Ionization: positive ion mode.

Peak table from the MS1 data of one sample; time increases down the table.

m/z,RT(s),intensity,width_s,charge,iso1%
140.995,749,2.2e1,3,-,-
128.951,750,1.2e1,4,-,-
137.962,750,9.9e0,3,-,-
313.897,751,1.3e1,7,-,-
112.971,751,1.0e1,5,-,-
140.999,752,1.9e1,4,-,-
154.994,752,1.7e1,5,-,-
263.232,752,5.1e0,5,-,-
141.987,753,2.1e1,5,-,-
128.956,753,1.3e1,4,-,-
137.967,753,1.1e1,7,-,-
279.148,754,1.2e1,5,-,-
164.000,754,8.1e0,4,-,-
171.146,754,7.1e0,3,-,-
301.128,755,3.7e1,3,-,-
178.990,755,9.6e0,5,-,-
165.989,755,1.8e1,4,-,-
263.237,755,5.1e0,5,-,-
149.028,756,4.2e1,8,-,-
130.971,756,1.3e1,13,-,-
130.007,756,1.0e1,4,-,-
125.962,757,5.5e0,5,-,-
111.524,758,4.3e1,53,-,-
117.963,758,1.6e1,6,-,-
128.948,758,1.2e1,5,-,-
159.967,758,9.1e0,5,-,-
178.988,760,9.1e0,4,-,-
639.129,760,6.1e0,5,-,-
242.879,760,6.1e0,5,-,-
112.521,761,2.7e1,3,-,-
158.964,761,3.4e1,8,-,-
113.019,761,2.5e1,11,-,-
145.959,762,1.7e1,4,-,-
100.015,762,1.4e1,8,-,-
125.971,762,1.0e1,4,-,-
112.969,762,8.1e0,5,-,-
429.300,763,8.1e0,5,-,-
140.957,763,7.1e0,8,-,-
101.072,764,1.6e1,8,-,-
149.021,764,1.1e1,2,-,-
140.995,764,3.0e1,9,-,-
145.956,765,1.8e1,2,-,-
101.011,765,8.1e0,5,-,-
184.984,765,4.5e1,15,-,-
141.964,767,3.9e1,15,-,-
142.996,767,1.3e1,9,-,-
178.996,767,8.1e0,4,-,-
182.972,767,3.0e1,6,-,-
186.977,768,2.7e1,12,-,-
115.971,768,3.4e1,28,-,-
113.966,768,2.9e1,4,-,-
153.966,768,1.2e1,2,-,-
111.986,768,6.4e0,5,-,-
154.966,769,1.6e1,5,-,-
101.514,769,1.0e1,4,-,-
489.212,769,8.1e0,3,-,-
101.077,770,1.8e1,8,-,-
282.903,770,6.2e0,4,-,-
130.968,770,9.1e0,4,-,-
146.979,770,9.1e0,5,-,-
161.966,770,6.8e0,7,-,-
241.876,771,1.9e1,9,-,-
385.279,771,6.1e0,7,-,-
165.985,771,1.7e1,5,-,-
117.965,771,9.1e0,4,-,-
110.024,772,2.6e1,7,-,-
186.970,772,3.6e1,7,-,-
143.962,773,4.1e1,28,-,-
195.985,773,6.1e0,6,-,-
154.978,773,1.7e1,5,-,-
335.238,773,1.0e1,7,-,-
138.984,773,8.1e0,6,-,-
137.967,774,1.9e1,10,-,-
113.016,775,2.1e1,6,-,-
113.520,775,1.0e1,3,-,-
270.878,775,6.1e0,5,-,-
112.521,775,3.2e1,22,-,-
158.005,776,1.8e1,3,-,-
128.951,776,9.7e0,5,-,-
338.262,777,3.9e1,6,-,-
531.240,777,2.6e1,5,-,-
182.967,777,2.9e1,12,-,-
100.019,777,1.5e1,8,-,-
509.255,778,3.1e1,5,-,-
241.877,778,1.8e1,6,-,-
110.526,778,6.1e0,5,-,-
141.986,778,3.4e1,4,-,-
154.971,779,2.0e1,8,-,-
113.019,779,3.1e1,16,-,-
184.983,780,5.4e1,16,-,-
338.270,780,2.4e1,6,-,-
101.076,781,2.2e1,16,-,-
144.984,781,2.1e1,3,-,-
114.018,781,9.2e0,3,-,-
101.015,781,9.1e0,10,-,-
143.964,782,4.1e1,13,-,-
178.989,782,9.1e0,4,-,-
743.416,782,6.1e0,3,-,-
165.989,783,1.9e1,12,-,-
125.975,783,1.2e1,6,-,-
272.875,783,6.1e0,6,-,-
273.157,783,6.1e0,6,-,-
130.964,783,6.1e0,4,-,-
137.969,784,1.5e1,3,-,-
101.511,784,7.1e0,3,-,-
335.240,785,6.1e0,6,-,-
110.023,786,2.7e1,32,-,-
156.987,786,1.1e1,4,-,-
115.969,786,2.8e1,10,-,-
100.016,786,1.9e1,34,-,-
531.363,786,9.3e0,5,-,-
545.336,786,6.1e0,5,-,-
186.973,787,3.1e1,9,-,-
284.898,787,1.2e1,3,-,-
153.964,788,1.0e1,5,-,-
115.971,789,2.5e1,3,-,-
140.961,790,1.6e1,3,-,-
137.965,790,1.6e1,9,-,-
182.968,791,3.4e1,7,-,-
125.970,791,1.2e1,8,-,-
101.515,791,1.4e1,6,-,-
112.520,792,2.7e1,10,-,-
215.119,792,5.1e0,3,-,-
117.965,794,1.3e1,11,-,-
130.015,794,1.1e1,8,-,-
337.264,794,4.4e1,8,-,-
158.963,795,3.1e1,13,-,-
115.969,795,2.7e1,7,-,-
284.906,796,1.3e1,4,-,-
101.511,796,1.0e1,17,-,-
102.038,796,6.1e0,6,-,-
241.882,797,2.3e1,4,-,-
223.981,797,1.8e1,4,-,-
457.220,797,1.3e1,5,-,-
140.958,797,1.3e1,4,-,-
154.965,797,1.2e1,5,-,-
417.217,799,1.8e1,5,-,-
223.983,800,2.4e1,10,-,-
435.227,800,1.2e1,6,-,-
186.972,800,4.1e1,6,-,-
144.973,800,9.1e0,4,-,-
165.986,801,2.1e1,8,-,-
284.897,801,1.5e1,4,-,-
137.964,801,1.1e1,7,-,-
112.521,801,4.1e1,75,-,-
149.024,801,9.6e0,7,-,-
142.994,802,2.2e1,7,-,-
101.077,802,2.0e1,10,-,-
128.955,802,1.2e1,6,-,-
265.878,802,5.8e0,3,-,-
337.258,803,3.4e1,6,-,-
110.525,803,7.1e0,3,-,-
144.983,803,1.0e1,4,-,-
117.967,804,1.5e1,3,-,-
101.972,804,9.0e0,3,-,-
145.954,805,2.2e1,4,-,-
286.897,805,8.1e0,5,-,-
102.516,806,6.0e0,3,-,-
245.875,806,1.4e1,6,-,-
184.986,807,5.3e1,6,-,-
102.092,807,5.1e0,7,-,-
143.962,808,4.8e1,26,-,-
140.997,808,3.4e1,29,-,-
158.966,808,2.5e1,9,-,-
483.233,808,2.2e1,3,-,-
313.899,808,1.3e1,4,-,-
606.556,808,6.1e0,5,-,-
114.021,809,1.3e1,4,-,-
506.230,810,2.6e1,5,-,-
110.021,810,2.2e1,10,-,-
137.970,810,1.1e1,4,-,-
117.967,811,1.1e1,3,-,-
435.229,811,9.1e0,5,-,-
438.382,811,6.1e0,4,-,-
578.146,812,1.8e1,4,-,-
101.013,812,1.1e1,6,-,-
101.509,812,1.1e1,8,-,-
112.965,812,7.1e0,5,-,-
521.211,812,6.1e0,3,-,-
313.886,812,1.3e1,4,-,-
417.212,812,1.0e1,5,-,-
142.988,813,1.2e1,5,-,-
100.963,813,8.1e0,8,-,-
113.519,813,6.1e0,7,-,-
178.990,813,8.1e0,2,-,-
290.599,814,4.4e1,5,-,-
291.603,814,1.5e1,5,-,-
509.254,814,1.4e1,3,-,-
284.901,814,1.4e1,3,-,-
522.471,814,6.1e0,6,-,-
540.156,814,4.1e1,11,-,-
115.969,814,3.1e1,21,-,-
965.451,815,3.7e1,6,-,-
113.019,815,3.1e1,13,-,-
578.160,815,2.6e1,4,-,-
142.992,815,1.4e1,5,-,-
572.430,815,9.1e0,3,-,-
141.977,815,4.3e1,6,-,-
987.453,815,1.5e1,4,-,-
607.150,815,7.1e0,3,-,-
711.148,816,1.8e1,3,-,-
1022.356,816,8.1e0,10,-,-
102.032,816,5.1e0,5,-,-
184.983,816,5.7e1,7,-,-
270.086,816,5.7e1,15,-,-
304.963,816,1.9e1,9,-,-
100.014,816,1.7e1,5,-,-
685.078,816,1.1e1,6,-,-
1023.368,816,9.1e0,4,-,-
165.986,817,1.5e1,6,-,-
491.232,817,1.3e1,5,-,-
156.992,817,9.1e0,7,-,-
114.020,817,9.1e0,6,-,-
966.472,817,2.7e1,4,-,-
145.957,817,2.6e1,4,-,-
101.074,817,1.5e1,6,-,-
117.965,817,1.4e1,6,-,-
300.969,817,1.4e1,9,-,-
541.159,818,5.7e1,12,-,-
101.017,818,8.1e0,5,-,-
541.148,818,4.7e1,10,-,-
965.467,819,3.5e1,4,-,-
243.879,819,2.9e1,10,-,-
538.151,819,1.1e1,4,-,-
141.984,819,3.7e1,8,-,-
582.157,819,1.0e1,4,-,-
143.962,820,5.1e1,5,-,-
337.264,820,2.4e1,8,-,-
291.599,820,2.1e1,4,-,-
101.077,820,2.0e1,22,-,-
290.601,820,3.6e1,4,-,-
241.882,820,2.1e1,3,-,-
966.476,820,1.9e1,2,-,-
337.254,820,1.9e1,6,-,-
454.413,820,6.1e0,5,-,-
142.988,821,2.2e1,8,-,-
117.970,821,1.3e1,4,-,-
186.975,821,2.9e1,10,-,-
145.961,821,2.6e1,7,-,-
158.964,821,2.3e1,12,-,-
100.018,821,1.4e1,6,-,-
101.013,821,1.1e1,9,-,-
138.986,821,1.1e1,7,-,-
100.960,821,8.1e0,5,-,-
988.421,821,7.1e0,4,-,-
682.091,821,7.1e0,5,-,-
182.959,822,3.0e1,5,-,-
137.967,822,1.0e1,9,-,-
113.020,822,3.2e1,9,-,-
101.509,822,1.4e1,8,-,-
592.529,822,7.1e0,4,-,-
101.517,823,1.0e1,9,-,-
165.984,823,1.4e1,4,-,-
506.215,824,2.1e1,4,-,-
336.305,824,1.8e1,3,-,-
536.142,824,1.3e1,4,-,-
115.967,824,2.9e1,4,-,-
243.877,825,3.8e1,5,1,16
580.536,825,1.0e1,5,-,-
100.966,825,5.1e0,8,-,-
571.428,825,1.5e1,3,-,-
138.978,826,1.2e1,4,-,-
165.990,826,2.3e1,5,-,-
336.315,826,1.8e1,4,-,-
550.500,826,6.1e0,4,-,-
117.965,829,1.5e1,10,-,-
137.974,829,1.3e1,3,-,-
639.094,829,1.0e1,6,-,-
149.027,829,1.0e1,7,-,-
450.386,829,9.1e0,4,-,-
158.967,829,2.1e1,5,-,-
608.583,829,6.1e0,3,-,-
429.295,830,1.3e1,4,-,-
524.477,830,6.1e0,5,-,-
161.974,830,6.1e0,4,-,-
101.514,831,1.4e1,3,-,-
562.505,831,8.1e0,4,-,-
140.998,831,4.6e1,17,-,-
100.018,831,2.4e1,6,-,-
245.875,831,1.9e1,6,-,-
241.878,832,2.1e1,7,-,-
113.971,832,1.7e1,28,-,-
156.991,832,1.6e1,4,-,-
594.554,832,1.0e1,5,-,-
243.880,834,4.5e1,8,-,-
137.966,834,1.3e1,5,-,-
125.976,834,7.4e0,3,-,-
399.290,834,6.1e0,4,-,-
284.902,834,1.3e1,4,-,-
144.978,834,1.3e1,5,-,-
466.412,834,7.1e0,6,-,-
178.987,834,6.1e0,6,-,-
140.953,834,6.1e0,4,-,-
102.131,835,6.1e0,4,-,-
113.018,836,4.2e1,8,-,-
571.439,836,1.6e1,8,-,-
158.006,836,6.7e0,5,-,-
644.569,836,6.1e0,5,-,-
286.896,837,1.5e1,7,-,-
100.964,837,1.1e1,3,-,-
188.978,837,6.1e0,10,-,-
115.970,837,3.3e1,11,-,-
101.509,837,8.8e0,3,-,-
182.963,838,3.4e1,12,-,-
100.015,838,1.8e1,3,-,-
660.582,838,5.1e0,4,-,-
186.980,840,3.5e1,12,-,-
165.989,840,2.2e1,8,-,-
113.968,840,1.6e1,9,-,-
141.983,840,5.6e1,6,-,-
115.966,841,2.1e1,4,-,-
101.971,841,7.1e0,7,-,-
182.194,841,5.3e0,5,-,-
282.919,842,6.1e0,4,-,-
101.510,842,9.7e0,5,-,-
391.257,842,7.1e0,4,-,-
743.436,843,7.1e0,4,-,-
140.999,844,5.1e1,16,-,-
101.076,844,2.9e1,12,-,-
101.013,844,1.0e1,6,-,-
145.958,844,2.6e1,21,-,-
188.987,844,9.1e0,4,-,-
562.513,844,7.1e0,4,-,-
110.023,845,1.8e1,12,-,-
518.441,845,9.1e0,2,-,-
117.965,845,1.3e1,5,-,-
178.988,845,6.1e0,8,-,-
165.984,846,2.1e1,5,-,-
552.516,846,9.1e0,7,-,-
553.501,846,6.1e0,3,-,-
223.984,846,2.4e1,13,-,-
284.901,846,2.1e1,3,-,-
506.426,846,7.6e0,4,-,-
286.893,847,9.1e0,11,-,-
478.412,847,8.1e0,4,-,-
243.874,847,4.2e1,6,-,-
313.895,848,1.0e1,4,-,-
335.134,848,4.1e1,5,-,-
158.964,848,1.7e1,4,-,-
256.907,848,1.2e1,3,-,-
145.952,849,2.0e1,9,-,-
464.385,849,9.1e0,6,-,-
616.539,849,7.1e0,4,-,-
110.020,850,1.5e1,6,-,-
245.873,850,2.2e1,6,-,-
154.966,850,1.0e1,2,-,-
101.012,850,1.0e1,6,-,-
622.572,850,1.0e1,4,-,-
592.526,850,1.0e1,4,-,-
115.970,851,3.1e1,15,-,-
630.564,851,9.9e0,3,-,-
491.263,851,8.1e0,6,-,-
223.981,851,2.0e1,5,-,-
101.081,851,1.6e1,6,-,-
520.460,851,1.0e1,3,-,-
566.527,852,1.2e1,6,-,-
602.519,852,6.1e0,4,-,-
142.993,852,2.8e1,4,-,-
284.909,852,2.5e1,4,-,-
536.489,852,9.1e0,3,-,-
145.957,853,2.1e1,3,-,-
743.405,853,8.1e0,6,-,-
243.881,854,5.0e1,7,-,-
138.975,854,1.4e1,3,-,-
313.894,854,9.8e0,8,-,-
646.618,854,7.1e0,5,-,-
117.966,855,1.5e1,3,-,-
571.425,855,1.5e1,3,-,-
566.517,855,1.1e1,5,-,-
484.441,855,6.1e0,4,-,-
464.395,855,6.1e0,6,-,-
766.462,855,6.0e0,4,-,-
715.147,855,1.0e1,9,-,-
138.986,855,9.7e0,4,-,-
630.553,855,8.1e0,4,-,-
101.077,856,2.3e1,7,-,-
466.400,856,2.0e1,6,-,-
594.563,856,1.3e1,8,-,-
101.016,856,9.2e0,4,-,-
125.966,856,6.4e0,3,-,-
241.883,857,1.5e1,6,-,-
538.485,857,9.1e0,4,-,-
101.072,857,2.3e1,7,-,-
478.406,857,9.1e0,3,-,-
488.379,857,5.1e0,4,-,-
518.442,858,6.1e0,4,-,-
592.541,858,1.6e1,4,-,-
138.975,858,1.2e1,5,-,-
674.607,859,8.1e0,5,-,-
182.960,860,3.3e1,12,-,-
337.264,860,6.1e0,4,-,-
158.972,860,1.8e1,5,-,-
101.510,860,1.3e1,5,-,-
101.010,860,9.1e0,5,-,-
648.575,861,1.1e1,4,-,-
149.022,861,9.1e0,5,-,-
111.569,861,9.1e0,3,-,-
646.570,861,8.3e0,6,-,-
186.977,862,3.6e1,22,-,-
115.971,862,2.4e1,3,-,-
